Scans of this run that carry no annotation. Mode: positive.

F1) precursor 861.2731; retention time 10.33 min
STRONG (above 50% of base peak) at m/z 861.2693.
MEDIUM (10-50%) at m/z 859.6110 / 859.2748 / 858.9322 / 803.8903 / 803.5563 / 803.2189 / 802.8827.
WEAK (below 10%) at m/z 857.6348 / 844.5842 / 796.5583 / 554.8768 / 525.3536 / 447.2968.

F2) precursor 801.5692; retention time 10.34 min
STRONG (above 50% of base peak) at m/z 801.5732.
MEDIUM (10-50%) at m/z 799.5829 / 795.5518 / 737.4998 / 679.4705 / 554.3750 / 525.3541 / 505.3370 / 447.2955 / 438.2953 / 389.2522 / 325.2229 / 117.0916 / 81.0318.

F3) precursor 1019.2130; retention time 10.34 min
STRONG (above 50% of base peak) at m/z 1019.2100 / 1017.6836.
MEDIUM (10-50%) at m/z 1016.7200 / 1016.2141.
WEAK (below 10%) at m/z 1017.2283 / 1015.7122 / 1015.1978 / 995.6744 / 995.1815 / 621.4156 / 563.3857 / 505.3434 / 117.0897 / 87.0450.

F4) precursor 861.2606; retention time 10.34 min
STRONG (above 50% of base peak) at m/z 861.2650.
MEDIUM (10-50%) at m/z 859.6123 / 857.6205 / 803.5558 / 803.2154 / 802.8910 / 679.4612.
WEAK (below 10%) at m/z 859.2789 / 858.9308 / 858.6116 / 857.6710 / 804.5527 / 496.3266 / 313.2003.

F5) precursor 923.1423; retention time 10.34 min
STRONG (above 50% of base peak) at m/z 923.1376 / 919.9775 / 919.3104 / 918.9762.
MEDIUM (10-50%) at m/z 921.6031 / 921.1664 / 920.6628 / 920.3007 / 919.6326 / 918.5814 / 686.4418 / 685.4493 / 337.1067 / 177.1266.

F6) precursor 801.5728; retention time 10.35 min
STRONG (above 50% of base peak) at m/z 801.5701.
MEDIUM (10-50%) at m/z 799.9225 / 799.5898 / 795.5487 / 737.5021 / 679.4747 / 583.8912 / 554.3721 / 496.3261 / 447.2961 / 409.2703 / 175.1329 / 117.0903 / 99.0807.

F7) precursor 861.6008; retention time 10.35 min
STRONG (above 50% of base peak) at m/z 861.5985.
MEDIUM (10-50%) at m/z 859.9468 / 859.6028 / 859.2844 / 858.9206 / 858.5765 / 803.8898 / 803.5632 / 803.2188 / 803.1755 / 802.8870 / 795.5524 / 175.1351 / 117.0916.

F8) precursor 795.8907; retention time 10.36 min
STRONG (above 50% of base peak) at m/z 793.4962 / 563.3826 / 467.3053.
MEDIUM (10-50%) at m/z 737.5139 / 679.4712 / 621.4091 / 505.3353 / 496.3333 / 487.3310 / 447.2895 / 244.1680 / 186.1246 / 175.1344 / 117.0905.

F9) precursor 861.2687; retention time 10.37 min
STRONG (above 50% of base peak) at m/z 861.2676.
MEDIUM (10-50%) at m/z 859.6186 / 859.2760 / 803.8903 / 803.5470 / 803.2230.
WEAK (below 10%) at m/z 858.6705 / 857.6457 / 802.8878 / 737.5130 / 409.2688 / 305.8679 / 186.1238 / 175.1299.

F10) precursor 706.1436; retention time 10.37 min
STRONG (above 50% of base peak) at m/z 365.1368.
MEDIUM (10-50%) at m/z 706.1436 / 366.1378.
WEAK (below 10%) at m/z 704.4716 / 704.1453 / 703.8225 / 702.5015 / 687.4649 / 687.1427 / 686.7921 / 467.3147 / 367.1441 / 316.2049 / 117.0914.

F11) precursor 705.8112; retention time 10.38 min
STRONG (above 50% of base peak) at m/z 365.1360.
MEDIUM (10-50%) at m/z 705.8127 / 366.1396.
WEAK (below 10%) at m/z 704.1545 / 703.6766 / 687.4720 / 687.1383 / 686.7973 / 365.0798 / 337.1053 / 267.1758 / 258.1653 / 117.0901 / 87.0420.

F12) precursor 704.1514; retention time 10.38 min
STRONG (above 50% of base peak) at m/z 365.1379.
MEDIUM (10-50%) at m/z 702.5174 / 366.1368.
WEAK (below 10%) at m/z 704.1517 / 701.5022 / 701.3943 / 690.4690 / 337.0990 / 325.2185 / 287.2132 / 287.1877 / 101.0717 / 87.0458 / 81.0312.

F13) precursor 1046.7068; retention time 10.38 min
STRONG (above 50% of base peak) at m/z 1046.6996.
MEDIUM (10-50%) at m/z 1044.7253 / 1044.2175 / 1043.0376 / 1042.7444 / 1023.7059 / 1019.7004 / 1018.6771 / 1018.1911 / 960.6664 / 876.9890 / 821.5652 / 365.1378.
WEAK (below 10%) at m/z 1024.2180.

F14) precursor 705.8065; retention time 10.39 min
STRONG (above 50% of base peak) at m/z 705.8056 / 365.1369.
MEDIUM (10-50%) at m/z 704.1456 / 703.8170 / 366.1424 / 87.0445.
WEAK (below 10%) at m/z 703.5488 / 703.4614 / 702.5127 / 686.8049 / 337.1011 / 302.2065 / 258.1641 / 200.1210.

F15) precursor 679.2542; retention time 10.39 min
STRONG (above 50% of base peak) at m/z 365.1358 / 337.1053.
MEDIUM (10-50%) at m/z 677.4078 / 366.1400.
WEAK (below 10%) at m/z 664.4625 / 663.4587 / 632.4043 / 607.3928 / 563.3778 / 439.2001 / 383.1459 / 367.1458 / 338.1071 / 117.0889.

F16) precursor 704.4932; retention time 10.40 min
STRONG (above 50% of base peak) at m/z 365.1351.
MEDIUM (10-50%) at m/z 366.1424 / 87.0441.
WEAK (below 10%) at m/z 702.4949 / 701.6078 / 701.5173 / 687.4589 / 472.8111 / 417.2522 / 337.1010 / 316.2061 / 267.1744 / 233.1768 / 117.0886.

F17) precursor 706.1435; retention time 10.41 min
STRONG (above 50% of base peak) at m/z 706.1417 / 365.1368.
MEDIUM (10-50%) at m/z 704.4876 / 704.1584 / 366.1362.
WEAK (below 10%) at m/z 703.8197 / 702.4878 / 686.7879 / 335.2213 / 233.1733 / 117.0898 / 99.0820 / 87.0454 / 81.0313.

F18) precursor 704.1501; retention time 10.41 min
STRONG (above 50% of base peak) at m/z 365.1377.
MEDIUM (10-50%) at m/z 704.1505 / 702.5118 / 366.1378 / 87.0432.
WEAK (below 10%) at m/z 701.4192 / 313.1989 / 307.7195 / 200.1198 / 186.1216 / 145.0895 / 115.0746 / 99.0818 / 81.0291.

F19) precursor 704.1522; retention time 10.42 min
STRONG (above 50% of base peak) at m/z 365.1358.
MEDIUM (10-50%) at m/z 704.1537 / 366.1450 / 81.0316.
WEAK (below 10%) at m/z 701.4934 / 701.4476 / 563.3598 / 389.2504 / 365.2266 / 302.2018 / 258.1609 / 175.1351 / 115.0770 / 87.0441.

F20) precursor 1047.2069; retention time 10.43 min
STRONG (above 50% of base peak) at m/z 1047.2115.
MEDIUM (10-50%) at m/z 1045.2286 / 1044.7260 / 1044.2200 / 1023.6931 / 87.0445.
WEAK (below 10%) at m/z 1044.3563 / 1024.6918 / 1009.7015 / 912.5853 / 895.8399 / 487.3177 / 447.2836 / 193.1240.

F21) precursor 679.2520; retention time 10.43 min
STRONG (above 50% of base peak) at m/z 365.1360.
MEDIUM (10-50%) at m/z 677.4028 / 366.1402 / 338.1109 / 337.1035.
WEAK (below 10%) at m/z 676.4448 / 675.4518 / 664.4568 / 663.4189 / 631.3909 / 495.2671 / 367.1421 / 337.0522 / 226.9518.

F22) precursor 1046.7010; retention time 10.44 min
STRONG (above 50% of base peak) at m/z 1046.7039.
MEDIUM (10-50%) at m/z 1044.7202 / 1044.2358 / 87.0441.
WEAK (below 10%) at m/z 1025.2070 / 1024.1923 / 1023.6985 / 976.2755 / 960.6483 / 939.6096 / 877.7246 / 761.5322 / 261.1708 / 203.1311.

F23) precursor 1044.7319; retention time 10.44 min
STRONG (above 50% of base peak) at m/z 1044.7339.
MEDIUM (10-50%) at m/z 1042.7766 / 1042.1957 / 1039.1195 / 1024.6774 / 1024.1948 / 1023.6943 / 959.6412 / 811.4136 / 707.4677 / 381.1435 / 365.1383 / 203.1240 / 87.0435.

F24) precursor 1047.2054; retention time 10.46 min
STRONG (above 50% of base peak) at m/z 1047.2046.
MEDIUM (10-50%) at m/z 1045.2289 / 1044.7284 / 1044.2256 / 87.0442.
WEAK (below 10%) at m/z 1044.1467 / 1043.7651 / 1024.7159 / 1024.1978 / 844.9249 / 533.3217 / 226.9522 / 99.0782 / 88.0471.

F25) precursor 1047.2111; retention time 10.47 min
STRONG (above 50% of base peak) at m/z 1047.2056.
MEDIUM (10-50%) at m/z 1045.2399 / 1044.7227 / 1044.2279 / 87.0445.
WEAK (below 10%) at m/z 1025.2183 / 1024.7222 / 1023.6896 / 997.6523 / 707.4463 / 559.5228 / 203.1313 / 145.0853 / 117.0900.

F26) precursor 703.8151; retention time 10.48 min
STRONG (above 50% of base peak) at m/z 365.1356.
MEDIUM (10-50%) at m/z 703.8137 / 699.9678 / 690.4709 / 366.1317 / 273.1870 / 258.1662 / 244.1641 / 229.1434 / 200.1198 / 175.1351 / 117.0876 / 87.0431.
WEAK (below 10%) at m/z 302.2099.

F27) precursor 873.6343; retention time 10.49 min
STRONG (above 50% of base peak) at m/z 559.5190.
MEDIUM (10-50%) at m/z 870.6000 / 850.0725 / 560.5261 / 337.0998.
WEAK (below 10%) at m/z 871.2794 / 871.1107 / 870.0804 / 849.5715 / 821.5726 / 803.2247 / 561.5190 / 525.3585 / 445.2347.

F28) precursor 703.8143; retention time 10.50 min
STRONG (above 50% of base peak) at m/z 365.1359 / 87.0451.
MEDIUM (10-50%) at m/z 703.8143 / 699.9784 / 366.1360 / 247.8263 / 229.1402 / 215.1448 / 200.1163 / 186.1279 / 175.1311 / 117.0920 / 101.0958 / 81.0304.

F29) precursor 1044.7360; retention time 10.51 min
STRONG (above 50% of base peak) at m/z 1044.7303.
MEDIUM (10-50%) at m/z 1042.2482 / 1041.8906 / 1041.7426 / 1024.6829 / 1024.2053 / 1023.7026 / 850.1180 / 803.2555 / 795.5408 / 738.5044 / 447.2806 / 117.0895 / 87.0451.

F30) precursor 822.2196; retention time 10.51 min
STRONG (above 50% of base peak) at m/z 822.2255 / 820.5570 / 819.9002 / 803.5505 / 803.2302 / 802.8901.
MEDIUM (10-50%) at m/z 820.2314 / 818.9207 / 818.5802 / 803.9016 / 803.6050 / 791.5352 / 559.5188 / 337.1015.

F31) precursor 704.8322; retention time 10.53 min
STRONG (above 50% of base peak) at m/z 365.1361.
MEDIUM (10-50%) at m/z 704.8362 / 366.1443 / 175.1316 / 117.0901 / 87.0454.
WEAK (below 10%) at m/z 621.4208 / 389.2493 / 331.2096 / 258.1631 / 233.1749 / 215.1491 / 200.1221 / 186.1224.

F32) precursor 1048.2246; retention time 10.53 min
STRONG (above 50% of base peak) at m/z 1048.2286 / 1046.7057.
MEDIUM (10-50%) at m/z 1046.2463 / 1045.7383 / 1045.2474 / 1044.7267 / 1044.2288 / 87.0448.
WEAK (below 10%) at m/z 1046.5585 / 1024.6882 / 1024.2174 / 738.5034 / 186.1258 / 117.0899.

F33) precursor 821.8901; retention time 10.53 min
STRONG (above 50% of base peak) at m/z 821.8878 / 803.5635 / 803.2177.
MEDIUM (10-50%) at m/z 820.2317 / 819.8984 / 819.7531 / 819.6469 / 818.9350 / 818.5934 / 803.8843 / 802.8908 / 559.5220 / 101.0694 / 87.0435.

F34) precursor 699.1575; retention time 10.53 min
STRONG (above 50% of base peak) at m/z 559.5258 / 447.2921 / 175.1309 / 87.0439.
MEDIUM (10-50%) at m/z 695.9681 / 560.5269 / 467.8097 / 438.2863 / 389.2505 / 337.1013 / 258.1674 / 215.1491 / 117.0892 / 99.0795.

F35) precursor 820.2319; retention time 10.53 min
STRONG (above 50% of base peak) at m/z 818.5894 / 816.5695 / 816.0559 / 803.2217.
MEDIUM (10-50%) at m/z 817.5455 / 803.5531 / 802.8799 / 763.5666 / 748.4977 / 706.8184 / 490.4346 / 337.1055 / 291.2223 / 87.0454.

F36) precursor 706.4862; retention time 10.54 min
STRONG (above 50% of base peak) at m/z 706.4857.
MEDIUM (10-50%) at m/z 365.1357.
WEAK (below 10%) at m/z 704.9722 / 704.8311 / 704.4745 / 704.1519 / 703.8132 / 503.3195 / 438.2852 / 366.1425 / 305.8749 / 247.8313 / 186.1259 / 87.0431.

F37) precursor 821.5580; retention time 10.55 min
STRONG (above 50% of base peak) at m/z 821.5560 / 803.2269.
MEDIUM (10-50%) at m/z 819.8972 / 819.6227 / 819.0804 / 818.9375 / 818.5615 / 804.2203 / 803.8881 / 803.5613 / 802.8844 / 359.2061 / 87.0426.
WEAK (below 10%) at m/z 387.2376.

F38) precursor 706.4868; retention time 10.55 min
STRONG (above 50% of base peak) at m/z 706.4872.
MEDIUM (10-50%) at m/z 704.8375 / 365.1373.
WEAK (below 10%) at m/z 704.4870 / 704.1548 / 703.8177 / 366.1369 / 325.2188 / 233.1710 / 215.1457 / 186.1246 / 175.1337 / 117.0926 / 87.0455.

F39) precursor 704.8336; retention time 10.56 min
STRONG (above 50% of base peak) at m/z 365.1368.
MEDIUM (10-50%) at m/z 704.8339 / 505.3263 / 366.1370 / 305.8717 / 273.1881 / 267.1815 / 117.0901 / 87.0434.
WEAK (below 10%) at m/z 583.4030 / 467.3119 / 306.2047 / 229.1425 / 99.0819.

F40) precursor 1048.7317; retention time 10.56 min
STRONG (above 50% of base peak) at m/z 1048.7325 / 1047.2031 / 1046.7031.
MEDIUM (10-50%) at m/z 1046.2461 / 1045.7476 / 1045.2482 / 1044.7236 / 1024.2013 / 87.0436.
WEAK (below 10%) at m/z 1046.0743 / 1044.6560 / 1025.7046 / 1023.7065 / 233.1785.

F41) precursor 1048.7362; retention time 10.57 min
STRONG (above 50% of base peak) at m/z 1048.7347 / 1047.2070 / 1046.6937.
MEDIUM (10-50%) at m/z 1045.7743 / 1045.2458.
WEAK (below 10%) at m/z 1046.2574 / 1045.6965 / 1044.7385 / 1044.2152 / 1025.2068 / 1024.7079 / 1024.1827 / 680.4611 / 621.4208.

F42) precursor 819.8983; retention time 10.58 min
STRONG (above 50% of base peak) at m/z 816.5657 / 816.0577 / 802.8879 / 87.0445.
MEDIUM (10-50%) at m/z 819.8962 / 818.2225 / 817.5631 / 803.5595 / 803.2209 / 802.2292 / 797.5765 / 345.2253 / 206.1460 / 115.0784.

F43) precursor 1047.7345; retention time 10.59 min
STRONG (above 50% of base peak) at m/z 1047.7272.
MEDIUM (10-50%) at m/z 1045.7654 / 1045.2474.
WEAK (below 10%) at m/z 1044.7239 / 1044.2388 / 1040.9578 / 1024.6949 / 675.4301 / 621.4346 / 570.3765 / 283.0793 / 186.1283 / 175.1381 / 87.0451.

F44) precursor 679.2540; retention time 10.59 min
STRONG (above 50% of base peak) at m/z 365.1351.
MEDIUM (10-50%) at m/z 677.4052 / 366.1406 / 337.1044.
WEAK (below 10%) at m/z 677.3170 / 676.4598 / 664.4646 / 663.4814 / 458.3068 / 367.1425 / 365.0460 / 339.0970 / 338.1102.

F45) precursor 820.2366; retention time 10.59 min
STRONG (above 50% of base peak) at m/z 820.2374 / 803.2240.
MEDIUM (10-50%) at m/z 818.5802 / 817.5726 / 817.0596 / 816.5658 / 806.5507 / 802.9015 / 787.0436 / 686.4486 / 641.9410 / 533.3373 / 203.1322 / 87.0401.

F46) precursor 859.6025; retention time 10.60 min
STRONG (above 50% of base peak) at m/z 859.5982 / 857.6688 / 803.8947 / 803.5595 / 803.2236 / 802.8900.
MEDIUM (10-50%) at m/z 857.5752 / 853.5958 / 804.2202 / 554.3743 / 525.3514 / 467.3095 / 244.1683 / 87.0434.

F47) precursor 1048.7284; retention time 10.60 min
STRONG (above 50% of base peak) at m/z 1048.7318 / 1047.2097.
MEDIUM (10-50%) at m/z 1047.1256 / 1046.7009 / 1046.2449 / 1045.7362 / 1045.2426.
WEAK (below 10%) at m/z 1045.6318 / 1044.2322 / 951.0518 / 724.5394 / 505.3292 / 197.1145 / 117.0957.

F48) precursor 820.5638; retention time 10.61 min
STRONG (above 50% of base peak) at m/z 820.5747 / 816.5560 / 803.5502 / 803.2227.
MEDIUM (10-50%) at m/z 818.9249 / 818.5988 / 802.8878 / 742.4286 / 552.3621 / 341.2090 / 287.1917 / 233.1753 / 158.9606 / 87.0441.

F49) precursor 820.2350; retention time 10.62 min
STRONG (above 50% of base peak) at m/z 820.2284 / 816.0646 / 803.2208 / 802.8835.
MEDIUM (10-50%) at m/z 817.5451 / 817.0541 / 816.6855 / 816.5679 / 806.2235 / 487.3230 / 337.1049 / 99.0821 / 87.0457 / 81.0313.

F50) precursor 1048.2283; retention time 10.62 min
STRONG (above 50% of base peak) at m/z 1048.2251.
MEDIUM (10-50%) at m/z 1046.7189 / 1045.7510.
WEAK (below 10%) at m/z 1046.2723 / 1046.2065 / 1045.2449 / 1044.7438 / 1044.2195 / 1043.7854 / 1023.7020 / 505.3337 / 337.0963 / 117.0885 / 87.0429.

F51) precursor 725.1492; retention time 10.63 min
STRONG (above 50% of base peak) at m/z 725.1503 / 685.4392.
MEDIUM (10-50%) at m/z 723.5024 / 723.1782 / 722.7162 / 722.4949 / 706.4952 / 706.1455 / 686.4423 / 233.1722 / 186.1290 / 90.9779 / 87.0436.
WEAK (below 10%) at m/z 117.0898.

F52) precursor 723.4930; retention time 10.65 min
STRONG (above 50% of base peak) at m/z 723.5005 / 685.4272 / 87.0445.
MEDIUM (10-50%) at m/z 721.8510 / 721.5289 / 721.4754 / 686.4379 / 685.2906 / 337.0992 / 287.1801 / 283.2621 / 233.1726 / 203.1221 / 117.0875.

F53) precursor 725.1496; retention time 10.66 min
STRONG (above 50% of base peak) at m/z 725.1502 / 685.4373.
MEDIUM (10-50%) at m/z 723.5012 / 723.1599 / 721.5069 / 706.4715 / 687.4374 / 686.4406 / 87.0451.
WEAK (below 10%) at m/z 723.5903 / 723.4584 / 706.8202 / 337.1064 / 117.0905.

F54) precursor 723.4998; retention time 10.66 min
STRONG (above 50% of base peak) at m/z 685.4385 / 87.0437.
MEDIUM (10-50%) at m/z 723.5007 / 721.4944 / 721.4025 / 719.4959 / 709.8236 / 706.1548 / 686.4314 / 203.1237 / 200.1258.
WEAK (below 10%) at m/z 621.8161 / 258.1607 / 101.0695.

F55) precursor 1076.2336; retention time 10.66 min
STRONG (above 50% of base peak) at m/z 1076.2240.
MEDIUM (10-50%) at m/z 1074.2550 / 1073.7592 / 1073.2435.
WEAK (below 10%) at m/z 1052.7130 / 1040.9810 / 1038.3029 / 940.1282 / 538.8391 / 365.1446 / 337.1141 / 329.1989 / 203.1283 / 87.0444.

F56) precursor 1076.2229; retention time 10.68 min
STRONG (above 50% of base peak) at m/z 1076.2256.
MEDIUM (10-50%) at m/z 1074.2561 / 1073.7441 / 1073.2748 / 1073.2405 / 1052.7125 / 87.0455.
WEAK (below 10%) at m/z 1074.1632 / 1054.2339 / 1053.2021 / 533.3445 / 350.2572 / 337.0945 / 200.1129.

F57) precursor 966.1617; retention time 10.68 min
STRONG (above 50% of base peak) at m/z 966.1603.
MEDIUM (10-50%) at m/z 964.1952 / 963.6822 / 963.1776 / 921.6176.
WEAK (below 10%) at m/z 962.1644 / 943.6459 / 931.1145 / 869.5616 / 803.5557 / 803.2217 / 739.0144 / 653.4884 / 528.3583.

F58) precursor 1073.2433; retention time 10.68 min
STRONG (above 50% of base peak) at m/z 1073.2498 / 1053.2335.
MEDIUM (10-50%) at m/z 1071.2783 / 1068.7239 / 853.6027 / 803.4522 / 680.9070 / 473.0358 / 382.2241 / 337.1125 / 236.9982 / 190.1472 / 123.9216 / 87.0443.

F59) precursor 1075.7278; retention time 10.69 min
STRONG (above 50% of base peak) at m/z 1075.7267.
MEDIUM (10-50%) at m/z 1073.7478 / 1073.2489 / 87.0439.
WEAK (below 10%) at m/z 1072.5262 / 1071.7628 / 1052.7324 / 1048.2255 / 429.2868 / 261.1617 / 203.1287 / 200.0728 / 145.0882 / 117.0899.

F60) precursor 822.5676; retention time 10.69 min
STRONG (above 50% of base peak) at m/z 822.5650.
MEDIUM (10-50%) at m/z 821.0643 / 820.9167 / 820.5743 / 820.2372 / 819.9025 / 803.5634 / 803.2245 / 802.8974 / 87.0450.
WEAK (below 10%) at m/z 817.6956 / 806.8805 / 803.8985 / 233.1746.

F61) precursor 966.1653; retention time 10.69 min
STRONG (above 50% of base peak) at m/z 966.1663.
MEDIUM (10-50%) at m/z 964.1714 / 963.7209 / 963.1870 / 943.1801 / 942.6572 / 337.0992 / 158.9618 / 99.0809.
WEAK (below 10%) at m/z 963.6795 / 921.6241 / 815.5684 / 802.8680 / 87.0374.

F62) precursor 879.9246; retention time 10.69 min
STRONG (above 50% of base peak) at m/z 879.9250.
MEDIUM (10-50%) at m/z 878.2816 / 878.0984 / 877.9327 / 877.7242 / 877.6526 / 877.5994 / 876.6980 / 876.6391 / 861.6000 / 861.2652 / 860.9477 / 528.8951 / 226.9470.

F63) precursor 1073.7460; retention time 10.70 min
STRONG (above 50% of base peak) at m/z 1073.7408 / 341.2013 / 203.1291.
MEDIUM (10-50%) at m/z 1068.1852 / 1053.7616 / 1053.2079 / 1052.7155 / 1047.8726 / 1023.7674 / 1023.6833 / 822.2345 / 803.1642 / 337.0921 / 226.9530.

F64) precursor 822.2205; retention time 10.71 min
STRONG (above 50% of base peak) at m/z 822.2316.
MEDIUM (10-50%) at m/z 820.5674 / 820.2355 / 819.9162 / 819.5971 / 818.9190 / 803.5488 / 803.2231 / 802.8788 / 87.0442.
WEAK (below 10%) at m/z 818.5809 / 737.4976 / 685.4482 / 81.0295.

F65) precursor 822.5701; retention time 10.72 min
STRONG (above 50% of base peak) at m/z 822.5657 / 820.5681.
MEDIUM (10-50%) at m/z 820.9101 / 820.2394 / 819.9050 / 818.5707 / 803.5597 / 803.2190 / 802.8852 / 87.0429.
WEAK (below 10%) at m/z 819.5679 / 797.5553 / 157.1235 / 99.0811.

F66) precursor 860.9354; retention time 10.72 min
STRONG (above 50% of base peak) at m/z 860.9301.
MEDIUM (10-50%) at m/z 859.2783 / 803.5601.
WEAK (below 10%) at m/z 858.5980 / 854.6169 / 803.8994 / 803.2181 / 795.5500 / 679.4630 / 583.3843 / 554.3773 / 438.2891 / 186.1263 / 175.1286.

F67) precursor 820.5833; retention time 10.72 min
STRONG (above 50% of base peak) at m/z 818.6051 / 818.5732 / 817.5861 / 817.0599 / 802.8936 / 87.0447.
MEDIUM (10-50%) at m/z 818.2266 / 817.9244 / 816.5923 / 806.5424 / 798.0623 / 737.5105 / 203.1284 / 115.0753.

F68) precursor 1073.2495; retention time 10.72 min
STRONG (above 50% of base peak) at m/z 1073.2443 / 1053.7305 / 87.0448.
MEDIUM (10-50%) at m/z 1069.7133 / 1054.2328 / 1053.2281 / 1052.7075 / 1030.7279 / 1017.7530 / 822.2751 / 809.2368 / 337.0852 / 257.1363 / 203.1295.

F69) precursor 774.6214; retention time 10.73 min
STRONG (above 50% of base peak) at m/z 706.6287.
MEDIUM (10-50%) at m/z 772.5646 / 771.7075 / 771.6408 / 771.5732 / 771.5180 / 771.4724 / 771.2402 / 770.6193 / 708.6351 / 707.6339 / 337.1058 / 258.9820 / 117.0907.

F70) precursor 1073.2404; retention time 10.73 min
STRONG (above 50% of base peak) at m/z 1073.2396 / 87.0443.
MEDIUM (10-50%) at m/z 1070.7795 / 1053.7443 / 1053.2159 / 1052.7261 / 1024.1631 / 990.6890 / 589.4199 / 356.8107 / 200.1238 / 157.1293 / 101.0973 / 81.0323.

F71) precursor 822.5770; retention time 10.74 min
STRONG (above 50% of base peak) at m/z 822.5680 / 820.5664.
MEDIUM (10-50%) at m/z 820.9075 / 820.2276 / 819.8986 / 819.6786 / 803.8958 / 803.5651 / 803.2282 / 802.8834.
WEAK (below 10%) at m/z 821.0588 / 818.9080 / 807.5637 / 583.3833.

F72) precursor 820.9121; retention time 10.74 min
STRONG (above 50% of base peak) at m/z 820.9142 / 817.5465 / 803.2109 / 802.8883 / 87.0423.
MEDIUM (10-50%) at m/z 819.2791 / 819.0846 / 818.5841 / 817.5918 / 803.9061 / 803.5558 / 215.1455 / 203.1297 / 175.1349.

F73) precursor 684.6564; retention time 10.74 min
STRONG (above 50% of base peak) at m/z 682.5604 / 681.5612 / 680.9642.
MEDIUM (10-50%) at m/z 684.6533 / 681.4693 / 681.2262 / 667.6349 / 666.6443 / 664.4662 / 648.6332 / 368.1404 / 366.1451 / 365.1366 / 337.1047.

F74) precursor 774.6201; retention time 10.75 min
STRONG (above 50% of base peak) at m/z 706.6321.
MEDIUM (10-50%) at m/z 774.6155 / 772.0331 / 771.6163 / 770.6022 / 725.4860 / 707.6378 / 226.9496.
WEAK (below 10%) at m/z 771.6482 / 725.8145 / 708.6606 / 708.6202 / 707.4982 / 158.9625.

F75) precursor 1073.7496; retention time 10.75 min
STRONG (above 50% of base peak) at m/z 1073.7567.
MEDIUM (10-50%) at m/z 1071.7836 / 1071.2490 / 1053.7317 / 1053.2192 / 1007.0022 / 855.5215 / 822.2236 / 708.9221 / 705.0012 / 369.2066 / 287.1833 / 101.0774 / 87.0440.

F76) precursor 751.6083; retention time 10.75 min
STRONG (above 50% of base peak) at m/z 751.6075.
MEDIUM (10-50%) at m/z 748.4908 / 748.1812 / 726.1640 / 725.8135 / 253.1644 / 175.1325.
WEAK (below 10%) at m/z 749.8365 / 749.5717 / 749.5187 / 749.4807 / 725.4945 / 615.5989 / 567.0486.

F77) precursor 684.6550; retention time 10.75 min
STRONG (above 50% of base peak) at m/z 681.5638 / 365.1306.
MEDIUM (10-50%) at m/z 682.5680 / 682.5200 / 681.9697 / 681.4791 / 681.2092 / 680.7120 / 366.1494 / 339.1111 / 338.1005 / 337.1012 / 282.2762 / 252.2746.

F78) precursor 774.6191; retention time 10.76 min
STRONG (above 50% of base peak) at m/z 707.6362 / 706.6340.
MEDIUM (10-50%) at m/z 771.6372 / 770.6108 / 770.5101 / 732.9737 / 728.6203 / 725.4797 / 708.6373 / 505.3491 / 365.1321 / 226.9540.
WEAK (below 10%) at m/z 771.0061 / 554.4021.

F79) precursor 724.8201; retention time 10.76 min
STRONG (above 50% of base peak) at m/z 724.8168.
MEDIUM (10-50%) at m/z 723.1590 / 686.4377 / 685.4350 / 117.0911 / 87.0451.
WEAK (below 10%) at m/z 722.5002 / 721.5062 / 718.4982 / 709.8174 / 302.2084 / 247.8249 / 203.1280 / 145.0896.

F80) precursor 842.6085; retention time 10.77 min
STRONG (above 50% of base peak) at m/z 841.0813 / 706.6404.
MEDIUM (10-50%) at m/z 841.0279 / 840.6475 / 840.2614 / 840.0934 / 839.6666 / 839.5760 / 822.9072 / 822.5474 / 822.2324 / 821.8835 / 821.5496 / 707.6276.

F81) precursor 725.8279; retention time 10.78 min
STRONG (above 50% of base peak) at m/z 725.8283.
MEDIUM (10-50%) at m/z 724.1747 / 723.8332 / 723.4959 / 723.1670 / 686.4333 / 685.4348 / 87.0441.
WEAK (below 10%) at m/z 724.2481 / 287.1841 / 229.1440 / 175.1340 / 117.0899 / 81.0310.

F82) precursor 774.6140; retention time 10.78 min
STRONG (above 50% of base peak) at m/z 706.6341.
MEDIUM (10-50%) at m/z 770.6212 / 728.6127 / 708.6442 / 707.6342 / 226.9572.
WEAK (below 10%) at m/z 771.6119 / 725.4939 / 547.3735 / 479.3416 / 467.7782 / 449.9655 / 337.1058 / 99.0840.

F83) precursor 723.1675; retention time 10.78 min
STRONG (above 50% of base peak) at m/z 723.1603 / 685.4380 / 117.0908.
MEDIUM (10-50%) at m/z 721.5834 / 721.4938 / 719.5096 / 709.4908 / 686.4343 / 487.3192 / 344.9097 / 244.1689 / 175.1343 / 87.0422 / 81.0307.

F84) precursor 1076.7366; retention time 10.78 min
STRONG (above 50% of base peak) at m/z 1076.7312.
MEDIUM (10-50%) at m/z 1074.7761 / 1074.2513 / 1073.7506 / 1073.2502.
WEAK (below 10%) at m/z 1075.2015 / 1072.7678 / 1054.2128 / 1053.7159 / 1053.2220 / 1052.7296 / 596.3954 / 533.3271 / 87.0440.

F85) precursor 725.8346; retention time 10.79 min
STRONG (above 50% of base peak) at m/z 725.8295.
MEDIUM (10-50%) at m/z 723.5022 / 723.1600 / 685.4355.
WEAK (below 10%) at m/z 724.2527 / 724.1786 / 723.8352 / 686.4385 / 244.1622 / 229.1429 / 200.1201 / 186.1248 / 117.0927 / 87.0439.

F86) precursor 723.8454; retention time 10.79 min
STRONG (above 50% of base peak) at m/z 723.8433 / 686.4305 / 685.4368 / 87.0447.
MEDIUM (10-50%) at m/z 721.9963 / 721.5062 / 720.8164 / 545.3683 / 408.2585 / 283.2624 / 244.1611 / 233.1820 / 175.1322 / 99.0815.

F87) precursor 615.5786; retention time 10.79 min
STRONG (above 50% of base peak) at m/z 615.5762.
MEDIUM (10-50%) at m/z 612.9246.
WEAK (below 10%) at m/z 613.3303 / 612.3801 / 611.9028 / 606.5335 / 589.1036 / 513.8516 / 416.2696 / 321.3208 / 296.2990 / 141.1601 / 117.0930 / 87.0440.

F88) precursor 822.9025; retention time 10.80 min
STRONG (above 50% of base peak) at m/z 822.9007.
MEDIUM (10-50%) at m/z 821.2446 / 820.9201 / 820.5596 / 819.8896 / 803.8929 / 803.2296 / 802.8799 / 117.0891.
WEAK (below 10%) at m/z 821.0474 / 803.5548 / 795.5303 / 737.4925 / 409.2688.

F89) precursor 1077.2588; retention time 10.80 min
STRONG (above 50% of base peak) at m/z 1077.2437 / 1075.7258.
MEDIUM (10-50%) at m/z 1073.2543.
WEAK (below 10%) at m/z 1074.7600 / 1074.2567 / 1074.0977 / 1073.7488 / 1066.2781 / 1053.2152 / 1052.7271 / 1052.6637 / 337.1009 / 117.0917 / 87.0430.

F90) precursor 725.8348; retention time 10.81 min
STRONG (above 50% of base peak) at m/z 725.8288.
MEDIUM (10-50%) at m/z 724.1747 / 723.8400 / 723.5013 / 723.1700 / 685.4398.
WEAK (below 10%) at m/z 723.9930 / 686.4396 / 305.8709 / 233.1735 / 186.1227 / 175.1324 / 87.0453 / 81.0314.

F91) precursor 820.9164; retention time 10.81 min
STRONG (above 50% of base peak) at m/z 820.9199 / 818.5745.
MEDIUM (10-50%) at m/z 819.2610 / 803.5789 / 803.2200 / 802.8935 / 662.4467 / 641.4477 / 583.3930 / 438.2890 / 409.2652 / 337.1065 / 186.1288 / 87.0452.

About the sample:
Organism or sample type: Homo sapiens
Acquired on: maXis
Preparation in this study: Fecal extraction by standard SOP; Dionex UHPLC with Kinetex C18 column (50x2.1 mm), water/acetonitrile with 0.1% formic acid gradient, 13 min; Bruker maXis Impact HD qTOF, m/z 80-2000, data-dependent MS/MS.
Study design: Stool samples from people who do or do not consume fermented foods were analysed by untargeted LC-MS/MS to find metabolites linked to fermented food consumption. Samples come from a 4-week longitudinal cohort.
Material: feces
Project: Danone fermentation study
